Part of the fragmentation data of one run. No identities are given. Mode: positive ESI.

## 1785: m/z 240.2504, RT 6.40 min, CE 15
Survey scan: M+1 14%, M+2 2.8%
peak|m/z (Th)|abundance
1|240.252|87
2|240.247|100
3|225.132|39
4|216.112|16
5|210.162|16
6|200.120|17
7|196.060|13
8|185.846|14
9|177.097|29
10|168.017|27
11|163.105|14
12|162.113|15
13|148.070|33
14|127.075|27
15|108.876|30
16|107.063|17
17|104.040|16
18|98.971|17
19|98.967|23
20|97.124|9
21|91.048|20
22|88.070|29

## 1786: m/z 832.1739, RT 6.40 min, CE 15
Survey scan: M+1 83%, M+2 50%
peak|m/z (Th)|abundance
1|832.171|33
2|815.201|6
3|618.375|5
4|504.079|5
5|503.067|6
6|429.059|16
7|416.006|10
8|415.003|21
9|403.790|5
10|357.041|11
11|356.051|8
12|356.041|30
13|355.042|100
14|342.981|6
15|341.990|8
16|340.992|12
17|326.939|6
18|283.025|10
19|282.031|22
20|282.021|5
21|281.030|47
22|267.977|6
23|266.976|29
24|222.068|11
25|221.066|54
26|207.020|8
27|207.014|12
28|147.054|20

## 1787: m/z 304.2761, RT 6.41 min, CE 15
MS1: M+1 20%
peak|m/z (Th)|abundance
1|304.278|100
2|289.049|2
3|245.083|2
4|231.231|2
5|230.234|2
6|216.763|2
7|213.224|11
8|213.218|2
9|213.053|2
10|212.222|73
11|176.944|2
12|164.106|3
13|92.052|2
14|91.047|42
15|65.034|3

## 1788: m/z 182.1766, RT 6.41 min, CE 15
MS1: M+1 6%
peak|m/z (Th)|abundance
1|165.091|50
2|141.974|42
3|139.011|100
4|137.095|37
5|109.094|67
6|107.014|88
7|106.058|35
8|97.095|49
9|96.051|38
10|96.047|77
11|95.055|42
12|65.032|90

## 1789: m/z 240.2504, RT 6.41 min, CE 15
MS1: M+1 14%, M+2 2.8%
peak|m/z (Th)|abundance
1|240.249|100
2|215.069|14
3|215.019|11
4|202.089|15
5|184.062|36
6|182.032|16
7|178.143|45
8|170.058|22
9|169.092|15
10|163.990|11
11|163.079|74
12|155.074|19
13|154.020|11
14|153.930|11
15|149.074|24
16|120.074|15
17|98.967|30
18|94.057|16
19|93.063|30
20|93.036|17
21|92.051|35
22|84.075|18

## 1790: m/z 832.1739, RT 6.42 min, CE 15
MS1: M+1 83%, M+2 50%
peak|m/z (Th)|abundance
1|832.182|27
2|832.165|6
3|816.417|4
4|431.055|4
5|429.050|15
6|416.002|5
7|415.006|20
8|401.951|13
9|357.116|4
10|357.040|26
11|356.045|27
12|355.042|100
13|341.987|5
14|340.992|10
15|326.938|4
16|282.032|10
17|282.025|5
18|281.031|56
19|267.978|5
20|266.977|17
21|243.140|4
22|222.068|5
23|221.076|6
24|221.067|20
25|207.017|16
26|147.054|16
27|97.092|5
28|73.041|6

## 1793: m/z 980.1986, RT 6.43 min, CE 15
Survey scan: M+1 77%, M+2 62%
peak|m/z (Th)|abundance
1|980.210|22
2|980.193|25
3|907.197|10
4|578.032|9
5|504.067|14
6|503.070|17
7|429.059|26
8|415.000|15
9|400.959|13
10|356.045|18
11|355.043|74
12|342.988|13
13|341.990|27
14|341.000|15
15|340.990|80
16|326.945|8
17|283.022|9
18|282.031|22
19|282.026|9
20|281.027|100
21|266.976|11
22|222.067|11
23|221.067|69
24|207.020|9
25|207.013|12
26|147.053|21
27|131.928|12
28|73.042|12

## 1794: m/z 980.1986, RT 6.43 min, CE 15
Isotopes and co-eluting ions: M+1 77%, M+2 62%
peak|m/z (Th)|abundance
1|980.208|51
2|967.314|7
3|504.071|13
4|503.080|7
5|503.065|12
6|474.966|6
7|430.055|14
8|429.053|29
9|416.998|10
10|415.009|12
11|357.037|11
12|356.041|15
13|355.043|55
14|342.988|14
15|341.990|16
16|341.000|9
17|340.989|49
18|283.027|13
19|282.033|12
20|282.027|6
21|281.030|100
22|267.980|6
23|266.981|12
24|266.975|7
25|221.067|38
26|207.014|20
27|147.054|8
28|73.041|7

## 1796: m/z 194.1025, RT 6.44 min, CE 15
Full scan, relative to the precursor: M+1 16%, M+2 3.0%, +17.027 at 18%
peak|m/z (Th)|abundance
1|181.057|35
2|180.943|22
3|173.844|18
4|161.099|19
5|152.077|22
6|142.124|15
7|138.092|46
8|137.100|19
9|136.076|26
10|136.034|23
11|135.032|100
12|129.044|26
13|116.002|30
14|111.085|20
15|107.052|28
16|107.042|88
17|102.909|62
18|96.050|33
19|95.064|22
20|89.040|21
21|88.924|66
22|80.045|22
23|79.048|42
24|77.033|39
25|76.047|21
26|73.050|20
27|69.979|27
28|58.969|25

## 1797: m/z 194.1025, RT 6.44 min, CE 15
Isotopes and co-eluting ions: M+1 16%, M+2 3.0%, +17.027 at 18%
peak|m/z (Th)|abundance
1|189.133|18
2|179.103|8
3|161.070|23
4|153.104|51
5|151.112|13
6|138.942|11
7|135.034|27
8|123.024|7
9|115.949|19
10|107.041|100
11|70.059|12

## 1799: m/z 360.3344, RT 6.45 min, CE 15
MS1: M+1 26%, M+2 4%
peak|m/z (Th)|abundance
1|360.335|100
2|356.830|1
3|335.712|1
4|326.081|1
5|325.902|1
6|315.154|1
7|299.187|1
8|269.286|5
9|269.277|1
10|269.268|1
11|268.280|41
12|258.058|1
13|236.810|2
14|215.060|1
15|214.765|1
16|213.087|1
17|192.039|1
18|181.072|1
19|174.172|2
20|173.058|1
21|170.965|1
22|147.032|1
23|109.093|1
24|105.061|1
25|97.057|1
26|92.052|2
27|91.047|22

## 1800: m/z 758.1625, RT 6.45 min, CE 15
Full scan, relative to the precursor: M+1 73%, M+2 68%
peak|m/z (Th)|abundance
1|758.163|11
2|664.365|8
3|563.030|5
4|504.073|16
5|504.063|6
6|503.069|15
7|501.301|6
8|430.062|11
9|429.080|6
10|429.051|20
11|415.005|9
12|359.004|8
13|355.043|17
14|341.991|21
15|340.993|39
16|326.945|9
17|324.959|7
18|283.025|13
19|282.036|6
20|282.029|16
21|281.029|100
22|266.974|6
23|221.068|26
24|207.018|9
25|190.042|5
26|149.033|5
27|147.054|24
28|73.040|9

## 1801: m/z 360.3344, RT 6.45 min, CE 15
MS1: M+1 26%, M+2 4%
peak|m/z (Th)|abundance
1|360.334|100
2|301.157|1
3|276.812|1
4|270.278|1
5|269.280|11
6|268.279|50
7|254.069|2
8|198.095|1
9|186.026|1
10|165.118|1
11|135.070|2
12|92.048|2
13|91.048|15
14|58.061|1

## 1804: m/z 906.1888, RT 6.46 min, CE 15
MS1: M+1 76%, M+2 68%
peak|m/z (Th)|abundance
1|906.190|36
2|906.175|16
3|835.214|9
4|648.138|8
5|495.281|8
6|431.054|15
7|430.057|30
8|429.059|29
9|429.049|16
10|415.003|14
11|402.955|10
12|401.956|11
13|400.956|7
14|395.901|11
15|356.044|54
16|355.042|100
17|342.990|17
18|341.990|26
19|340.993|79
20|295.084|8
21|283.027|11
22|281.029|75
23|266.975|21
24|223.063|7
25|221.068|65
26|207.017|16
27|147.054|23
28|73.041|7

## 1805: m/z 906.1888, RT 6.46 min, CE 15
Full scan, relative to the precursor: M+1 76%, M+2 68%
peak|m/z (Th)|abundance
1|906.185|36
2|889.168|15
3|709.629|16
4|656.898|9
5|616.931|9
6|594.448|9
7|500.778|10
8|469.910|12
9|435.495|9
10|431.054|26
11|430.057|38
12|429.053|87
13|415.004|22
14|401.958|18
15|356.046|25
16|355.041|100
17|347.868|16
18|342.988|14
19|341.994|13
20|341.988|20
21|340.991|87
22|282.036|10
23|281.028|95
24|266.977|38
25|247.963|15
26|221.067|80
27|207.014|37
28|147.052|21

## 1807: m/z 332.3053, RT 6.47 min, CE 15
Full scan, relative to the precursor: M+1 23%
peak|m/z (Th)|abundance
1|332.306|100
2|241.253|7
3|240.250|43
4|92.050|1
5|91.048|17

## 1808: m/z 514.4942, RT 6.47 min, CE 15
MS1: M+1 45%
peak|m/z (Th)|abundance
1|514.495|100
2|512.436|4
3|508.305|2
4|496.288|1
5|487.336|1
6|451.003|1
7|437.235|3
8|429.251|1
9|424.156|4
10|423.443|4
11|423.385|1
12|422.440|31
13|393.102|2
14|392.672|2
15|350.190|1
16|348.124|1
17|324.284|2
18|316.086|1
19|285.083|4
20|276.043|1
21|272.105|2
22|255.083|2
23|241.254|7
24|240.250|13
25|239.163|1
26|226.236|6
27|211.094|3
28|190.115|2

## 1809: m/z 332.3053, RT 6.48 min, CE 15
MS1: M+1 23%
peak|m/z (Th)|abundance
1|332.305|100
2|241.253|7
3|240.250|46
4|92.051|1
5|91.047|21

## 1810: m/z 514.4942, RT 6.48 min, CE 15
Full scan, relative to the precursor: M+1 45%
peak|m/z (Th)|abundance
1|514.494|100
2|510.229|2
3|463.154|2
4|462.111|3
5|456.084|2
6|436.147|2
7|428.110|4
8|423.443|25
9|423.344|2
10|422.438|53
11|422.342|2
12|422.066|2
13|376.203|2
14|349.144|2
15|347.126|2
16|334.078|2
17|332.113|2
18|269.286|3
19|268.276|3
20|242.102|2
21|241.254|6
22|240.254|17
23|240.247|6
24|229.127|2
25|226.233|3
26|142.925|4
27|117.048|2
28|58.062|2

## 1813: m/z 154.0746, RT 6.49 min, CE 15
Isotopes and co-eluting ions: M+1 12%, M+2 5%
peak|m/z (Th)|abundance
1|152.050|40
2|143.963|25
3|142.055|53
4|138.045|31
5|136.075|76
6|123.046|31
7|121.884|41
8|121.870|44
9|117.996|27
10|109.057|100
11|99.992|36
12|91.891|24
13|86.904|49
14|74.884|47
15|50.973|47

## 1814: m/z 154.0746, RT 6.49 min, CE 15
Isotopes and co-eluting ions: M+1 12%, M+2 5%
peak|m/z (Th)|abundance
1|152.167|45
2|138.958|100
3|126.086|71
4|123.084|60
5|120.048|64
6|119.034|62
7|63.884|60

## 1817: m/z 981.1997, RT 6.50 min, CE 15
peak|m/z (Th)|abundance
1|981.200|51
2|906.180|9
3|872.202|11
4|505.071|7
5|504.063|9
6|503.067|11
7|430.056|10
8|429.055|37
9|415.004|14
10|371.091|10
11|357.039|10
12|356.040|8
13|355.040|57
14|352.274|7
15|342.003|12
16|341.992|16
17|340.992|37
18|324.961|8
19|283.033|9
20|283.023|17
21|282.029|14
22|281.029|100
23|266.977|21
24|223.059|11
25|221.068|17
26|221.063|7
27|207.017|22
28|147.056|19

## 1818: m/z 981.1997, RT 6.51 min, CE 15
peak|m/z (Th)|abundance
1|981.203|32
2|505.067|15
3|504.069|33
4|503.066|18
5|463.333|28
6|430.055|38
7|429.059|23
8|429.047|19
9|415.001|10
10|357.041|11
11|356.044|11
12|356.029|12
13|355.041|48
14|342.989|13
15|341.996|35
16|341.988|9
17|340.993|59
18|326.936|9
19|283.029|13
20|282.027|22
21|281.028|100
22|266.978|18
23|223.066|9
24|222.068|18
25|221.071|14
26|221.066|34
27|207.015|34
28|147.054|27

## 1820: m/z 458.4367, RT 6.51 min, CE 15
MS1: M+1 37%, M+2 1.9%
peak|m/z (Th)|abundance
1|458.434|100
2|444.243|4
3|401.176|3
4|388.742|3
5|368.161|4
6|367.393|5
7|367.383|20
8|366.378|45
9|329.171|4
10|325.800|3
11|258.062|3
12|251.178|3
13|250.157|5
14|248.029|3
15|238.149|4
16|213.223|8
17|212.221|22
18|209.010|7
19|205.016|3
20|199.213|7
21|198.206|6
22|161.068|4
23|147.138|4
24|110.127|4
25|108.977|5
26|91.048|3
27|69.098|3
28|63.037|3

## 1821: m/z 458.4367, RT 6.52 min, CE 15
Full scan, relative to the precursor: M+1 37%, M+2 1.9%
peak|m/z (Th)|abundance
1|458.433|100
2|453.230|10
3|449.546|7
4|408.096|7
5|390.291|10
6|368.388|14
7|367.383|45
8|366.380|94
9|356.103|10
10|353.088|8
11|343.090|6
12|294.054|8
13|237.238|9
14|230.109|8
15|228.009|6
16|227.972|14
17|220.221|9
18|213.227|13
19|212.220|55
20|198.211|10
21|193.054|6
22|173.068|16
23|155.059|8
24|154.074|7
25|143.057|8
26|137.048|14
27|113.087|7
28|87.039|7

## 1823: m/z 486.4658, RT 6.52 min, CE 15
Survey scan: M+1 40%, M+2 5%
peak|m/z (Th)|abundance
1|486.472|58
2|486.463|100
3|472.813|7
4|470.160|6
5|428.894|6
6|394.408|66
7|383.454|6
8|381.143|7
9|365.114|7
10|341.818|8
11|313.026|5
12|307.116|7
13|305.126|5
14|303.106|6
15|282.073|6
16|275.985|12
17|247.231|6
18|242.904|7
19|240.250|21
20|212.219|30
21|210.136|10
22|188.055|17
23|174.108|6
24|157.123|6
25|115.885|5
26|99.036|8
27|86.081|14
28|53.920|5

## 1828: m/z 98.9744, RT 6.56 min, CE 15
peak|m/z (Th)|abundance
1|93.952|23
2|79.896|100
3|79.878|51
4|78.899|25
5|78.885|92
6|73.960|33
7|66.931|48
8|56.046|33

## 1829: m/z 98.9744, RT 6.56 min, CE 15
peak|m/z (Th)|abundance
1|61.585|100

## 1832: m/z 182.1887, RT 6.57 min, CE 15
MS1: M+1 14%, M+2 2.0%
peak|m/z (Th)|abundance
1|182.187|100
2|170.966|40
3|165.103|46
4|154.088|26
5|150.039|20
6|138.107|18
7|123.106|29
8|121.077|25
9|108.045|20
10|107.074|24
11|102.966|34
12|100.108|22
13|99.135|20
14|98.973|46
15|94.043|14
16|93.054|42
17|83.085|70
18|69.030|23

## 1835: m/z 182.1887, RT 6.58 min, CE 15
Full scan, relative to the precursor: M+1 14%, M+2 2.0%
peak|m/z (Th)|abundance
1|182.189|38
2|168.068|40
3|166.054|100
4|165.099|50
5|154.086|19
6|137.105|41
7|109.061|21
8|106.065|45
9|98.972|24
10|91.054|31
11|82.997|21

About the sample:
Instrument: Waters SYNAPT G2-S
